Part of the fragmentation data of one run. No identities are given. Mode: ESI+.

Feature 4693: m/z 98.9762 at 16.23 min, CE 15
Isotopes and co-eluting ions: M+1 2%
Intense [above 20% of base peak]: [52.4641; 54.2157; 56.6065]

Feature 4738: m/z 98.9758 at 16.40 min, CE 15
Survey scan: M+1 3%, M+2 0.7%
Intense [above 20% of base peak]: [70.4450; 71.2951; 80.5974]

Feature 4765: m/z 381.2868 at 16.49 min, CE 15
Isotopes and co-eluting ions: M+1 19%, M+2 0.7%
Moderate [5-20%]: [126.0908; 166.0857; 180.1029; 206.1194; 235.1451; 263.1438]
Intense [above 20% of base peak]: [234.1138; 291.1719; 336.2296; 381.2874]

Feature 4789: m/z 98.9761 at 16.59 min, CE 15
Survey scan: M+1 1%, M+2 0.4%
Intense [above 20% of base peak]: [89.8973]

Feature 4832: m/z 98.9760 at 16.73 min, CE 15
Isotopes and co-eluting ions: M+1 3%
Intense [above 20% of base peak]: [63.9280; 63.9309; 92.0288]

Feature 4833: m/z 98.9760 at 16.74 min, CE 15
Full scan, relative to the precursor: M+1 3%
Intense [above 20% of base peak]: [98.7026]

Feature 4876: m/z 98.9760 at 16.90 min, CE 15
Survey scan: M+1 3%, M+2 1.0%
Intense [above 20% of base peak]: [63.0412; 70.9855; 79.0275; 79.9137; 83.8880; 92.0358; 96.8540]

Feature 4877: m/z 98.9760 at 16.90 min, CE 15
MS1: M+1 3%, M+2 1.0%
Intense [above 20% of base peak]: [72.6162]

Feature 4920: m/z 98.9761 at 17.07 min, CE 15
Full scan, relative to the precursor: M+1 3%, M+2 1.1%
Intense [above 20% of base peak]: [59.0731; 68.0242; 70.9946; 76.9984; 77.9511]

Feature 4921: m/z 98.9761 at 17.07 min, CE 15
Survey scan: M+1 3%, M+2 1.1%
Intense [above 20% of base peak]: [50.6419; 63.0853; 67.8222]

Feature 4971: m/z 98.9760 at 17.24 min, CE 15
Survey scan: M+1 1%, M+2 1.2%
Intense [above 20% of base peak]: [59.0338; 59.9684; 63.9051; 65.0128; 72.8901; 77.8921; 77.9006; 87.9962]

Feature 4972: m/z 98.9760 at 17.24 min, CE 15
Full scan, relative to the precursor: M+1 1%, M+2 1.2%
Intense [above 20% of base peak]: [52.5203; 72.1295; 77.1001; 83.4133; 85.4331]

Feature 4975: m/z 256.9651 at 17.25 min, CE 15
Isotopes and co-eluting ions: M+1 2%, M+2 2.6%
Intense [above 20% of base peak]: [56.0602; 89.0884; 92.1154; 92.9115; 112.9543; 123.0603; 129.1715; 166.1870; 221.2207; 240.2702]

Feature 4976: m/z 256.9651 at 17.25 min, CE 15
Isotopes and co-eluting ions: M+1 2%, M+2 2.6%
Intense [above 20% of base peak]: [79.0554; 156.0553; 191.0019; 191.2281; 192.9767]

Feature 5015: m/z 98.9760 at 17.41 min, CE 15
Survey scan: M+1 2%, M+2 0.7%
Intense [above 20% of base peak]: [67.9535; 71.0986; 73.0199; 82.9908; 84.0934; 84.9615; 95.0856]

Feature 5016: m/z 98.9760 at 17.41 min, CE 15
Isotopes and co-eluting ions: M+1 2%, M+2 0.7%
Intense [above 20% of base peak]: [68.6254; 92.1520]

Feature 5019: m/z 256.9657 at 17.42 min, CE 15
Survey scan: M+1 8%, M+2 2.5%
Intense [above 20% of base peak]: [81.0411; 86.9294; 102.9593; 113.0988; 116.1352; 123.0191; 147.8669; 150.1156; 177.2303; 226.8943]

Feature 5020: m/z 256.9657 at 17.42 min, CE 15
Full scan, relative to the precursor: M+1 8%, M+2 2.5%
Intense [above 20% of base peak]: [84.0965; 98.9756; 102.9698; 108.9896; 146.1894; 174.0920; 174.1059; 216.2524; 228.1724; 241.2746]

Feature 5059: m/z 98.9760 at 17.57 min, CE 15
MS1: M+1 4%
Intense [above 20% of base peak]: [60.0733; 61.0907; 68.0837; 71.9184; 88.9611; 90.9522; 94.9620]

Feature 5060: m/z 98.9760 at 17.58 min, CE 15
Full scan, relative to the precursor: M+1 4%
Intense [above 20% of base peak]: [53.3793; 64.0380; 75.4548; 88.3094]

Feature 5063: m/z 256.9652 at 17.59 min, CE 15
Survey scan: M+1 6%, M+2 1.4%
Intense [above 20% of base peak]: [63.0484; 70.0202; 77.1068; 86.0647; 132.9279; 154.9339; 173.9622; 198.2383; 206.0942; 223.1819]

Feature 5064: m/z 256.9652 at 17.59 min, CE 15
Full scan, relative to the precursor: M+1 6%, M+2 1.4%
Moderate [5-20%]: [225.8691]
Intense [above 20% of base peak]: [98.9747; 105.0005; 125.0793; 154.0375; 192.9806; 213.1302; 218.0829; 246.0696]

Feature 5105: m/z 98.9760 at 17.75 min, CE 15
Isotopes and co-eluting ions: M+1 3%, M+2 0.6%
Intense [above 20% of base peak]: [52.9973; 58.8968; 60.0039; 72.9440; 75.8748; 82.0179; 85.1176; 87.9267; 89.9005; 90.0850]

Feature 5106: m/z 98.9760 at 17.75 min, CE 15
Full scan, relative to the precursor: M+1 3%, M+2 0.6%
Intense [above 20% of base peak]: [71.9599; 77.2104]

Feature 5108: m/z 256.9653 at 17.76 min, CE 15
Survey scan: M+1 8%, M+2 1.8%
Intense [above 20% of base peak]: [57.0771; 116.1271; 146.9327; 171.0104; 172.9489; 190.9477; 191.0020; 211.0071; 236.1196; 241.0703]

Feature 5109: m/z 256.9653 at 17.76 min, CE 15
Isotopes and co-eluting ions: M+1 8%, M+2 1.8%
Intense [above 20% of base peak]: [72.9562; 81.9447; 119.0882; 136.9331; 168.0774; 181.1965; 206.9959; 238.8099]

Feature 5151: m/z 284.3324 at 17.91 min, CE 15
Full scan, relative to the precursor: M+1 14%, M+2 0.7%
Moderate [5-20%]: [75.0924; 93.1306; 104.9290; 127.1666; 135.1159; 197.9911; 224.2146; 250.7936; 277.2315]
Intense [above 20% of base peak]: [284.3321]

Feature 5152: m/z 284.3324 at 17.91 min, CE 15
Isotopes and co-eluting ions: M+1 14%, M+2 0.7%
Faint [below 5%]: [85.1016; 169.1695; 213.1403; 229.8261]
Moderate [5-20%]: [122.1573; 184.2100; 229.1971; 233.8918; 267.2431]
Intense [above 20% of base peak]: [284.3309]

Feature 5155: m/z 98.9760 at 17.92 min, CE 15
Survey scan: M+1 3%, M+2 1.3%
Intense [above 20% of base peak]: [52.0264; 56.8946; 56.9178; 66.0287; 67.9205; 78.0108; 80.0183; 80.8926; 91.8802; 91.8919]

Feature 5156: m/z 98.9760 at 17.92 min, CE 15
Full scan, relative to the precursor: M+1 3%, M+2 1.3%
Intense [above 20% of base peak]: [55.5268; 68.9551]

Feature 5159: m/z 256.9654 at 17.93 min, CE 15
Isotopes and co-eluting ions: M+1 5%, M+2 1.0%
Intense [above 20% of base peak]: [98.9739; 104.0521; 135.9692; 139.0756; 141.0089; 153.0726; 154.0780; 176.1803; 207.9104; 238.1697]

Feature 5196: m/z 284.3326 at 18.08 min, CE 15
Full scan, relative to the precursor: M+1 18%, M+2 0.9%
Moderate [5-20%]: [92.9301; 118.8601; 151.9854; 160.9916; 175.9193; 185.1870; 224.1589; 225.1584; 273.1960]
Intense [above 20% of base peak]: [284.3350]

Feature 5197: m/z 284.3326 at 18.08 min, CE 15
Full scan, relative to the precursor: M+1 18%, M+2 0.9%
Faint [below 5%]: [110.0952; 140.9895; 176.1053; 202.9680; 236.8013; 252.9442]
Moderate [5-20%]: [146.9403]
Intense [above 20% of base peak]: [284.3321]

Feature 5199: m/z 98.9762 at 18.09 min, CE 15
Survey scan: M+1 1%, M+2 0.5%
Intense [above 20% of base peak]: [61.9805; 68.0021; 70.9929; 73.9618; 80.9656; 86.9765; 90.9080]

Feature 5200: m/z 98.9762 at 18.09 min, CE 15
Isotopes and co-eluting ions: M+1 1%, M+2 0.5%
Intense [above 20% of base peak]: [55.1222; 58.5913; 62.8622; 94.6728]

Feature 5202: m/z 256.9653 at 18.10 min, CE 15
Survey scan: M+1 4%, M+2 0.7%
Intense [above 20% of base peak]: [50.0326; 61.9960; 89.9607; 156.2008; 158.8326; 168.1029; 168.1624; 192.9783; 232.7379; 244.9600]

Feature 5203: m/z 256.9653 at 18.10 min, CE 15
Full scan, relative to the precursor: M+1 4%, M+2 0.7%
Intense [above 20% of base peak]: [70.0686; 98.9745; 140.0430; 179.1291; 192.9782; 196.9560; 212.1294; 212.8972; 219.2592; 220.1115]

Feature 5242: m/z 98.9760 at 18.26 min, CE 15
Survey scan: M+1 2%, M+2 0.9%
Intense [above 20% of base peak]: [56.0586; 72.9941; 75.9910; 77.9752; 80.0893; 83.1008; 91.9846]

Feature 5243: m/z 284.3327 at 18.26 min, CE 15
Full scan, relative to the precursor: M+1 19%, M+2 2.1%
Moderate [5-20%]: [84.0809; 186.2016; 218.1239; 223.8349; 224.9158; 228.8809; 249.1515; 250.9891; 267.0002]
Intense [above 20% of base peak]: [284.3303]

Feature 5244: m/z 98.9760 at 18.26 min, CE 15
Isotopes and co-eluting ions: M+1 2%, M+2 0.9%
Intense [above 20% of base peak]: [52.7378; 54.8830; 91.1085]

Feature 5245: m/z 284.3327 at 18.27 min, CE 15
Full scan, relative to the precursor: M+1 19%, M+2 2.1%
Faint [below 5%]: [107.0859; 192.0942; 242.1618; 253.8552]
Moderate [5-20%]: [241.2368]
Intense [above 20% of base peak]: [284.3319]

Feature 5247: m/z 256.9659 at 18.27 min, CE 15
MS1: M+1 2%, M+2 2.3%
Intense [above 20% of base peak]: [80.9256; 98.9763; 133.0797; 151.9019; 161.1052; 164.0495; 193.8734; 214.0433; 248.0909; 250.0222]

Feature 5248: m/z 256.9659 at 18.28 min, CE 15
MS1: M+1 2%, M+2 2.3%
Intense [above 20% of base peak]: [73.8947; 96.0376; 112.9850; 120.0822; 153.0930; 154.1001; 158.0150; 192.0014; 199.8500; 230.1498]

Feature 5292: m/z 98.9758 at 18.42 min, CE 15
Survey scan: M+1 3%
Intense [above 20% of base peak]: [56.9383; 57.9702; 69.8900; 77.9268]

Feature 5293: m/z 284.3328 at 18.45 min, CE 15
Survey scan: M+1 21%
Faint [below 5%]: [106.8520; 176.8860; 216.1440; 229.1451; 244.9961]
Moderate [5-20%]: [252.1802]
Intense [above 20% of base peak]: [284.3329]

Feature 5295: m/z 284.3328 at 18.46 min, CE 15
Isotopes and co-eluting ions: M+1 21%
Faint [below 5%]: [180.9079; 222.9409; 240.2295; 244.1888; 279.7023]
Moderate [5-20%]: [190.9981; 198.0417]
Intense [above 20% of base peak]: [284.3314]

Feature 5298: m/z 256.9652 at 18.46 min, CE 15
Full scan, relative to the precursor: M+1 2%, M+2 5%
Intense [above 20% of base peak]: [51.9330; 51.9887; 55.9883; 57.8888; 84.8780; 170.9652; 182.9785; 196.9654; 207.0209; 233.0615]

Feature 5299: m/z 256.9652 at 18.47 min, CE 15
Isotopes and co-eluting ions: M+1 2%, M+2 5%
Intense [above 20% of base peak]: [98.9743; 133.9786; 153.0948; 192.9827]

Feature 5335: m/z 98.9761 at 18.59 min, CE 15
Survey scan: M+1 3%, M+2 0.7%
Intense [above 20% of base peak]: [50.9617; 51.9272; 55.9327; 57.0395; 63.9423; 66.0314; 68.9662; 74.0717; 76.9486; 96.9439]

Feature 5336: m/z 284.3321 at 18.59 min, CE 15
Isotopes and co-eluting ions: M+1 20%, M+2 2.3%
Faint [below 5%]: [90.9938; 150.1399; 158.9256; 266.1765; 269.9442]
Moderate [5-20%]: [161.0625; 202.9735; 247.1417]
Intense [above 20% of base peak]: [284.3326]

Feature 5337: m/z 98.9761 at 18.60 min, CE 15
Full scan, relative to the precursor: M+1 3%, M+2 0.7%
Intense [above 20% of base peak]: [51.8832; 70.5274; 75.6741; 87.8239]

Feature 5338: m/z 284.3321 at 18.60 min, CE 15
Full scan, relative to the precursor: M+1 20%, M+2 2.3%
Faint [below 5%]: [181.1464]
Moderate [5-20%]: [124.0225; 153.0880]
Intense [above 20% of base peak]: [284.3329]

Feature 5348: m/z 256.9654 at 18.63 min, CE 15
Intense [above 20% of base peak]: [52.0765; 98.9753; 115.0729; 119.0326; 129.0685; 137.1464; 186.8844; 204.0285; 216.7824; 249.1006]

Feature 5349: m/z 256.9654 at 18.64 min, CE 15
Intense [above 20% of base peak]: [83.0863; 154.1471; 180.0951; 185.1218; 206.1462; 240.2690; 244.1208]

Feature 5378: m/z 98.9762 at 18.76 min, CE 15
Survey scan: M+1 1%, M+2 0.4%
Intense [above 20% of base peak]: [51.9854; 53.9090; 53.9194; 59.0620; 65.8808; 87.8626]

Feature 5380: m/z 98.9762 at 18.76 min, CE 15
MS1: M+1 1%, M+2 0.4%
Intense [above 20% of base peak]: [67.7501; 84.4605; 93.3503]

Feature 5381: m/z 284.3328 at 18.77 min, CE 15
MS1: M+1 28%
Faint [below 5%]: [93.0041; 110.9098; 156.0053; 180.9466; 223.0588; 250.9621]
Moderate [5-20%]: [92.0904; 113.0715; 200.1438]
Intense [above 20% of base peak]: [284.3327]

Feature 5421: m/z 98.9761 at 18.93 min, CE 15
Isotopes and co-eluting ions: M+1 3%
Intense [above 20% of base peak]: [51.9517; 59.0025; 61.0862; 62.0401; 64.0817; 76.8795; 77.0540; 83.8673; 89.8909]

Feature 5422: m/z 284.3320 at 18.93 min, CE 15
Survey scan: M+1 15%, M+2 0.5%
Faint [below 5%]: [141.0842; 144.0812; 167.0843]
Moderate [5-20%]: [180.9597; 252.9507]
Intense [above 20% of base peak]: [284.3304]

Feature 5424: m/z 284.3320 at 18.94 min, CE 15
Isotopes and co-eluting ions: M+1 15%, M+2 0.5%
Faint [below 5%]: [72.0575; 247.1802]
Intense [above 20% of base peak]: [284.3322]

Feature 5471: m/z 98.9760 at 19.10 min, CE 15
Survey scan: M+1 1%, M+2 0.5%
Intense [above 20% of base peak]: [52.9894; 67.0762; 67.9237; 83.0337; 93.0948; 96.8605]

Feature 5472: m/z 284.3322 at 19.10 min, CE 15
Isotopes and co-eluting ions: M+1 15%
Faint [below 5%]: [72.0563; 132.0715; 140.8260; 143.0765; 227.2588]
Moderate [5-20%]: [175.0782; 202.9703; 244.1880; 268.9836]
Intense [above 20% of base peak]: [284.3326]

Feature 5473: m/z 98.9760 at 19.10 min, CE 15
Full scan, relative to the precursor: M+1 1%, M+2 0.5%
Intense [above 20% of base peak]: [56.9836; 81.8895]

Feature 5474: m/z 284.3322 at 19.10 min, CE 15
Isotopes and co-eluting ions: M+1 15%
Faint [below 5%]: [220.1198; 231.8286]
Moderate [5-20%]: [117.1159; 153.1206]
Intense [above 20% of base peak]: [284.3305]

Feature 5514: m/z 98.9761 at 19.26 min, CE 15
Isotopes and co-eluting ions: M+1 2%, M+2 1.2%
Intense [above 20% of base peak]: [53.0807; 56.9365; 60.0750; 60.0833; 63.9929; 69.9836; 70.9674; 78.0220; 84.1094; 92.0211]

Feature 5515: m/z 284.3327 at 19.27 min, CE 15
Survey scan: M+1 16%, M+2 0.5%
Faint [below 5%]: [152.9315; 153.0942; 204.0460]
Moderate [5-20%]: [59.8990; 87.0451; 153.0184; 166.0857; 172.1151; 229.1806]
Intense [above 20% of base peak]: [284.3318]

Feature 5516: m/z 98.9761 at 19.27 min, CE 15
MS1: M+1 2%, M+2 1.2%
Intense [above 20% of base peak]: [64.0155; 69.2872]

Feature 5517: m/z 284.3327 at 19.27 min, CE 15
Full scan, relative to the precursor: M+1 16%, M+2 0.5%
Faint [below 5%]: [118.0003; 128.1204; 136.0800; 208.0930]
Moderate [5-20%]: [268.3052]
Intense [above 20% of base peak]: [284.3307]

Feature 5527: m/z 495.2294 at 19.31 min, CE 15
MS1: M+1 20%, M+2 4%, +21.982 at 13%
Moderate [5-20%]: [76.0758; 124.0755; 210.0551; 323.0876; 342.1025; 342.1107; 364.1594]
Intense [above 20% of base peak]: [192.0427; 264.0631; 341.0941]

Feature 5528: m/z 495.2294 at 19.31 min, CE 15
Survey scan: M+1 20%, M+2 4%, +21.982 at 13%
Moderate [5-20%]: [114.0352; 166.0873; 210.0527; 220.0466; 323.0792; 342.1061; 495.2356]
Intense [above 20% of base peak]: [192.0431; 264.0640; 341.0928]

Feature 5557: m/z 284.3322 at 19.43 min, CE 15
Moderate [5-20%]: [86.0265; 103.9870; 110.9448; 132.9613; 180.0202; 185.0148; 244.7982; 258.2343; 274.2809]
Intense [above 20% of base peak]: [284.3317]

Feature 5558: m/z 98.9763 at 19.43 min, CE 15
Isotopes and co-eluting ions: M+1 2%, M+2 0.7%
Intense [above 20% of base peak]: [52.2222; 66.4414; 69.2203; 78.2652; 88.9716]

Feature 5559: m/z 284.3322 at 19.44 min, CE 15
Faint [below 5%]: [71.0863; 134.8396; 162.9962; 184.2054; 269.1757; 272.1873]
Intense [above 20% of base peak]: [284.3312]

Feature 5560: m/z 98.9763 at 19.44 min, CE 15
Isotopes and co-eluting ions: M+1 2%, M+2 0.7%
Intense [above 20% of base peak]: [85.6215; 88.8397]

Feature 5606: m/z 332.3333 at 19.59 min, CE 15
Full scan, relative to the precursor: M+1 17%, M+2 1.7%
Moderate [5-20%]: [108.9852; 117.0686; 152.0419; 189.1459; 293.8774; 309.1267]
Intense [above 20% of base peak]: [119.0865; 230.8977; 240.2679; 332.3344]

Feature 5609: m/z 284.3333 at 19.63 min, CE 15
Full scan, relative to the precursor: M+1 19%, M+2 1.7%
Moderate [5-20%]: [83.0624; 90.9863; 101.9336; 128.8486; 153.0869; 166.0759; 179.1093; 256.2817; 269.7263]
Intense [above 20% of base peak]: [284.3325]

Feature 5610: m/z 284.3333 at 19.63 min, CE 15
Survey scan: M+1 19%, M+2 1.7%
Faint [below 5%]: [119.9501; 153.0919; 180.9459; 206.2433; 213.8516; 225.1617]
Moderate [5-20%]: [239.1884; 251.3019; 252.9503]
Intense [above 20% of base peak]: [284.3317]

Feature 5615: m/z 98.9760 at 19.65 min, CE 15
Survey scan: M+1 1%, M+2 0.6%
Intense [above 20% of base peak]: [50.0099; 53.8957; 61.0753; 63.0302; 63.9802; 68.9401; 70.0705; 81.0080; 84.1134; 95.0573]

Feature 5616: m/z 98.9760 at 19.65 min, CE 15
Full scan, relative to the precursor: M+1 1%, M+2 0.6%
Intense [above 20% of base peak]: [53.8584; 53.9741; 60.4738; 83.7968; 84.3825; 89.5878]

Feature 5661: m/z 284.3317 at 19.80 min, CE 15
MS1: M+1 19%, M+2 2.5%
Moderate [5-20%]: [50.0607; 108.9519; 150.9424; 163.8943; 201.9254; 254.1763]
Intense [above 20% of base peak]: [96.0801; 252.7380; 271.1915; 284.3351]

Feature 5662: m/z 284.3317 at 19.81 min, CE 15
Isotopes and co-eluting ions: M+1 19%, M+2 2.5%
Faint [below 5%]: [77.0394; 219.0027; 222.1774; 240.7739; 268.2615; 268.2982]
Moderate [5-20%]: [142.9495; 160.9214; 232.1263]
Intense [above 20% of base peak]: [284.3315]

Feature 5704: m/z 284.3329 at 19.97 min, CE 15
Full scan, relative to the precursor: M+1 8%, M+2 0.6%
Moderate [5-20%]: [84.1135; 102.0856; 116.9338; 143.0668; 151.9531; 156.2043; 163.0824; 213.8679; 226.7715]
Intense [above 20% of base peak]: [284.3344]

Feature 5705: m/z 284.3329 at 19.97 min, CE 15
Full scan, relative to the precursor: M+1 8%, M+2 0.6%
Faint [below 5%]: [115.8853; 203.1308; 215.0139; 241.0838; 245.2320]
Intense [above 20% of base peak]: [284.3322]

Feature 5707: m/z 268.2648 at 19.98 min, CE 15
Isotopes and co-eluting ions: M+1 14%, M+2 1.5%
Moderate [5-20%]: [57.0884; 64.9578; 107.9574; 108.0851; 113.0571; 121.9402; 143.9115; 212.0481; 234.9975]
Intense [above 20% of base peak]: [268.2650]

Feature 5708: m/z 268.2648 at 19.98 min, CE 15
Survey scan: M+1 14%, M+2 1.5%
Moderate [5-20%]: [79.0572; 81.0726; 143.9181; 201.1152; 226.1639; 229.1486]
Intense [above 20% of base peak]: [127.0884; 158.9175; 257.9742; 268.2633]

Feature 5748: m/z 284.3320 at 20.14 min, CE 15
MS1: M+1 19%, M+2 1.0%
Faint [below 5%]: [66.9945; 192.1759; 213.8678]
Moderate [5-20%]: [121.9138; 179.9336; 185.9661; 199.1375; 256.1338; 282.1725]
Intense [above 20% of base peak]: [284.3342]

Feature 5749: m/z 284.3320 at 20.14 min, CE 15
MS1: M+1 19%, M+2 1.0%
Faint [below 5%]: [267.0015]
Moderate [5-20%]: [87.0447; 88.1148; 114.9182; 183.7821; 225.1573; 227.1393; 252.9461; 267.0099]
Intense [above 20% of base peak]: [284.3288]

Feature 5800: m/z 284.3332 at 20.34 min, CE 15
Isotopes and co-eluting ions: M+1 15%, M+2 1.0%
Moderate [5-20%]: [106.0875; 119.0433; 147.9892; 187.1105; 193.8338; 217.1791; 248.9248; 252.9687; 265.0201]
Intense [above 20% of base peak]: [284.3323]

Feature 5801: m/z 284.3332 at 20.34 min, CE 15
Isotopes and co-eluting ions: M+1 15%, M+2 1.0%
Faint [below 5%]: [169.9038; 250.1255; 271.9160]
Moderate [5-20%]: [88.0738; 88.0800]
Intense [above 20% of base peak]: [284.3303]

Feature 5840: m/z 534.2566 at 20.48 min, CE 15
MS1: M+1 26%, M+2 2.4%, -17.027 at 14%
Intense [above 20% of base peak]: [62.0597; 69.0340; 70.0389; 136.1414; 155.0726; 194.9767; 441.0290; 466.0838; 503.1768; 505.3336]

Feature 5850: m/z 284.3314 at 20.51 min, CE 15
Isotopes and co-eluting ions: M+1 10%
Moderate [5-20%]: [81.0250; 101.9686; 151.9746; 155.9657; 169.8452; 191.2439; 230.2372; 233.8400]
Intense [above 20% of base peak]: [216.2204; 284.3329]

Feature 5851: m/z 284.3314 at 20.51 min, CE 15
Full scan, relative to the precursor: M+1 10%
Faint [below 5%]: [86.0735; 119.0639; 145.1001; 187.9831; 226.1106]
Moderate [5-20%]: [67.0171; 95.0885; 108.1482; 133.0425]
Intense [above 20% of base peak]: [284.3297]

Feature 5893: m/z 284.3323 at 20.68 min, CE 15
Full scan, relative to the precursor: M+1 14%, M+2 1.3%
Faint [below 5%]: [146.0860; 155.9870; 203.7940; 242.0385; 262.8958; 270.9687]
Moderate [5-20%]: [60.9733; 188.2007; 240.2296]
Intense [above 20% of base peak]: [284.3326]

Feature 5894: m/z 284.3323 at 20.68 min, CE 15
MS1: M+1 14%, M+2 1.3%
Faint [below 5%]: [60.0799; 82.0284; 165.9826; 175.0593; 220.2756; 240.1529; 250.2474; 254.0788]
Moderate [5-20%]: [146.0985]
Intense [above 20% of base peak]: [284.3329]

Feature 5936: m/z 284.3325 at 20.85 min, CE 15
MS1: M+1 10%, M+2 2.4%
Faint [below 5%]: [65.9893; 78.8799; 79.0521; 85.0501; 173.8618]
Moderate [5-20%]: [55.0296; 58.9397; 94.9939; 129.0088]
Intense [above 20% of base peak]: [284.3314]

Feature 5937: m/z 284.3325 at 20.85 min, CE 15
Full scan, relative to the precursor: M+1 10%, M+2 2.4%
Faint [below 5%]: [108.0327; 137.0584; 236.8506; 252.9470; 257.3012]
Moderate [5-20%]: [115.0311; 242.8757; 243.0835]
Intense [above 20% of base peak]: [284.3307; 284.3362]

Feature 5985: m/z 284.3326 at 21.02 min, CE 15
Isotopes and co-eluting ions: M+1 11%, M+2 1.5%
Faint [below 5%]: [67.0697; 73.0502; 74.0325; 85.9495; 117.0120; 180.9173; 182.8302; 268.2383; 276.9918]
Intense [above 20% of base peak]: [284.3325]

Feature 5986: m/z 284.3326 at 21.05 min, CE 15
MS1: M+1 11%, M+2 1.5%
Faint [below 5%]: [67.8205; 209.4974; 229.5228]
Intense [above 20% of base peak]: [284.3318]

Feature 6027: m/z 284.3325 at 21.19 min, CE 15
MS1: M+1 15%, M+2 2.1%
Faint [below 5%]: [55.9768; 71.0536; 71.9165; 75.9353; 96.0727; 127.8363; 161.8230; 214.8665; 243.9942]
Intense [above 20% of base peak]: [284.3329]

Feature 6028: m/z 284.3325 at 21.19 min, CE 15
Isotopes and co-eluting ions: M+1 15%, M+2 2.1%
Faint [below 5%]: [97.9559; 129.8521; 163.0162; 177.9475; 192.9809; 243.9264; 250.1089; 266.9968; 274.2666]
Intense [above 20% of base peak]: [284.3328]

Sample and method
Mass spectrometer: Waters SYNAPT G2-S
